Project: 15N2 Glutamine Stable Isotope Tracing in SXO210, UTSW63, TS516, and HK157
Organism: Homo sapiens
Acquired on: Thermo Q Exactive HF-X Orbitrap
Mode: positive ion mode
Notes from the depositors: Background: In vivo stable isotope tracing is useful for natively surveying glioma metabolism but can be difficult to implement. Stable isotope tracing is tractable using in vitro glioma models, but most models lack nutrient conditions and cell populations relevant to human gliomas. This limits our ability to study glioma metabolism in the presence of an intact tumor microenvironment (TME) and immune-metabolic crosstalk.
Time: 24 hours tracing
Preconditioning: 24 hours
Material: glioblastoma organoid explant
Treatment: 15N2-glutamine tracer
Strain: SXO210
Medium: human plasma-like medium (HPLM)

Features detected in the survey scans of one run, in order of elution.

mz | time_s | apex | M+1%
562.565 | 138 | 1.5e5 | -
160.096 | 138 | 1.5e5 | -
514.392 | 138 | 1.0e5 | -
209.040 | 139 | 7.9e5 | -
388.304 | 139 | 4.2e5 | -
429.087 | 139 | 2.8e5 | -
468.343 | 139 | 1.8e5 | -
213.093 | 139 | 1.7e5 | -
380.173 | 139 | 1.5e5 | -
104.016 | 140 | 6.4e5 | -
840.573 | 140 | 6.0e5 | 59
788.541 | 140 | 3.1e5 | -
332.217 | 140 | 2.3e5 | -
228.122 | 140 | 1.6e5 | -
815.561 | 141 | 4.6e5 | 59
96.044 | 141 | 3.6e5 | -
394.322 | 141 | 2.2e5 | -
194.117 | 141 | 1.7e5 | -
464.142 | 141 | 1.7e5 | -
419.313 | 141 | 1.2e5 | -
330.315 | 142 | 1.3e5 | -
388.225 | 142 | 1.2e5 | -
374.340 | 143 | 6.0e5 | -
839.560 | 143 | 3.0e5 | -
123.030 | 143 | 2.8e5 | -
828.511 | 143 | 2.5e5 | -
96.922 | 143 | 2.2e5 | -
455.245 | 143 | 2.2e5 | -
119.126 | 143 | 1.7e5 | -
512.414 | 143 | 1.1e5 | -
91.054 | 144 | 5.8e5 | -
240.268 | 144 | 3.6e5 | -
212.236 | 144 | 2.7e5 | -
213.093 | 144 | 1.3e5 | -
72.044 | 144 | 1.3e5 | -
109.101 | 144 | 1.2e5 | -
109.076 | 144 | 1.2e5 | -
87.055 | 146 | 2.8e5 | -
463.145 | 146 | 2.3e5 | -
84.081 | 146 | 1.8e5 | -
651.532 | 146 | 1.7e5 | -
126.102 | 146 | 1.3e5 | -
336.146 | 146 | 1.3e5 | -
332.220 | 146 | 1.2e5 | -
104.070 | 147 | 6.3e5 | -
342.372 | 147 | 3.1e5 | -
94.929 | 147 | 2.5e5 | -
144.927 | 147 | 2.3e5 | -
160.901 | 147 | 1.8e5 | -
218.174 | 147 | 1.5e5 | -
482.403 | 147 | 1.3e5 | -
229.140 | 147 | 1.2e5 | -
123.051 | 147 | 1.0e5 | -
212.604 | 147 | 8.6e4 | -
77.857 | 147 | 8.2e4 | -
313.176 | 147 | 8.0e4 | -
74.097 | 148 | 3.2e5 | -
402.178 | 148 | 3.0e5 | -
172.115 | 148 | 2.8e5 | -
332.346 | 148 | 1.9e5 | -
80.948 | 148 | 1.7e5 | -
239.094 | 148 | 1.0e5 | -
290.268 | 148 | 9.6e4 | -
245.135 | 148 | 9.2e4 | -
162.112 | 148 | 8.9e4 | -
170.128 | 148 | 7.6e4 | -
285.333 | 149 | 6.3e5 | -
253.190 | 149 | 2.1e5 | -
76.074 | 149 | 1.2e5 | -
124.052 | 149 | 1.0e5 | -
172.132 | 149 | 6.4e4 | -
400.377 | 150 | 3.0e5 | -
155.154 | 150 | 2.3e5 | -
85.052 | 150 | 1.6e5 | -
94.065 | 150 | 1.5e5 | -
778.572 | 150 | 1.5e5 | -
808.582 | 150 | 1.1e5 | -
718.571 | 150 | 1.0e5 | -
150.101 | 151 | 2.0e5 | -
128.953 | 151 | 1.4e5 | -
300.470 | 151 | 1.2e5 | -
96.063 | 151 | 8.6e4 | -
148.130 | 152 | 2.3e5 | -
446.118 | 152 | 2.2e5 | -
89.071 | 152 | 1.5e5 | -
304.200 | 152 | 1.3e5 | -
306.305 | 154 | 4.9e5 | -
130.114 | 154 | 1.8e5 | -
136.021 | 154 | 1.7e5 | -
194.084 | 154 | 1.4e5 | -
235.080 | 154 | 1.2e5 | -
146.081 | 154 | 1.1e5 | -
203.183 | 155 | 3.8e5 | -
346.309 | 155 | 3.7e5 | -
78.955 | 155 | 2.4e5 | -
239.148 | 155 | 1.9e5 | -
232.117 | 155 | 1.4e5 | -
170.096 | 155 | 1.1e5 | -
227.060 | 155 | 8.9e4 | -
112.075 | 156 | 5.6e5 | -
354.284 | 156 | 2.8e5 | -
212.088 | 156 | 2.4e5 | -
733.618 | 156 | 1.9e5 | -
558.420 | 156 | 1.6e5 | -
302.283 | 156 | 1.5e5 | -
438.377 | 156 | 1.4e5 | -
704.513 | 156 | 1.1e5 | -
244.263 | 156 | 1.1e5 | -
454.372 | 156 | 9.9e4 | -
149.094 | 156 | 9.7e4 | -
513.943 | 156 | 9.3e4 | -
774.598 | 156 | 8.9e4 | -
297.159 | 156 | 8.9e4 | -
227.187 | 156 | 8.1e4 | -
157.097 | 156 | 7.0e4 | -
86.060 | 157 | 3.7e5 | -
304.310 | 157 | 2.2e5 | -
249.144 | 157 | 2.1e5 | -
372.346 | 157 | 2.0e5 | -
212.037 | 157 | 1.7e5 | -
167.100 | 157 | 1.3e5 | -
202.107 | 157 | 8.3e4 | -
200.968 | 157 | 8.0e4 | -
256.175 | 157 | 7.5e4 | -
225.242 | 158 | 3.2e5 | -
148.063 | 158 | 2.4e5 | -
212.089 | 158 | 2.3e5 | -
130.059 | 158 | 1.2e5 | -
377.359 | 158 | 1.0e5 | -
142.086 | 158 | 9.4e4 | -
213.123 | 158 | 9.4e4 | -
76.074 | 158 | 8.1e4 | -
195.122 | 159 | 3.0e5 | -
130.089 | 159 | 1.9e5 | -
123.080 | 159 | 1.4e5 | -
182.190 | 159 | 1.1e5 | -
213.094 | 159 | 9.8e4 | -
355.069 | 160 | 1.4e5 | -
785.588 | 160 | 8.4e4 | -
168.068 | 160 | 8.4e4 | -
816.699 | 160 | 7.1e4 | -
818.586 | 160 | 7.0e4 | -
777.560 | 160 | 6.9e4 | -
227.129 | 162 | 1.5e5 | -
82.052 | 162 | 1.5e5 | -
247.636 | 162 | 1.4e5 | -
148.087 | 162 | 1.2e5 | -
453.165 | 162 | 1.1e5 | -
70.065 | 162 | 8.1e4 | -
169.133 | 162 | 7.4e4 | -
430.087 | 162 | 7.1e4 | -
130.078 | 162 | 5.9e4 | -
207.159 | 162 | 4.8e4 | -
79.990 | 163 | 8.9e4 | -
259.128 | 163 | 8.0e4 | -
98.060 | 163 | 6.5e4 | -
430.387 | 164 | 5.0e5 | -
256.299 | 164 | 2.2e5 | -
214.098 | 164 | 1.7e5 | -
228.231 | 164 | 1.0e5 | -
388.304 | 164 | 9.8e4 | -
129.065 | 164 | 8.1e4 | -
745.618 | 164 | 6.9e4 | -
772.618 | 164 | 5.9e4 | -
213.113 | 164 | 5.5e4 | -
702.537 | 164 | 4.8e4 | -
212.090 | 165 | 2.9e5 | -
179.063 | 165 | 1.3e5 | -
213.159 | 165 | 1.1e5 | -
311.133 | 165 | 1.1e5 | -
188.127 | 165 | 1.0e5 | -
808.580 | 165 | 9.2e4 | -
602.444 | 165 | 8.9e4 | -
229.198 | 165 | 6.5e4 | -
188.091 | 166 | 4.1e5 | -
376.356 | 166 | 3.1e5 | -
213.232 | 166 | 1.6e5 | -
167.092 | 166 | 1.5e5 | -
117.102 | 166 | 1.2e5 | -
252.048 | 166 | 7.4e4 | -
123.117 | 166 | 6.4e4 | -
303.046 | 167 | 1.3e5 | -
212.112 | 167 | 1.0e5 | -
148.107 | 167 | 9.2e4 | -
195.087 | 167 | 6.6e4 | -
75.100 | 167 | 6.4e4 | -
212.152 | 168 | 1.7e5 | -
431.390 | 168 | 1.5e5 | -
271.165 | 168 | 9.3e4 | -
210.133 | 168 | 8.4e4 | -
214.983 | 170 | 1.4e5 | -
148.064 | 170 | 1.3e5 | -
751.544 | 170 | 1.2e5 | -
127.050 | 170 | 1.0e5 | -
529.412 | 170 | 1.0e5 | -
215.093 | 170 | 9.7e4 | -
148.101 | 170 | 9.1e4 | -
730.572 | 170 | 7.3e4 | -
123.084 | 170 | 7.2e4 | -
541.346 | 170 | 6.6e4 | -
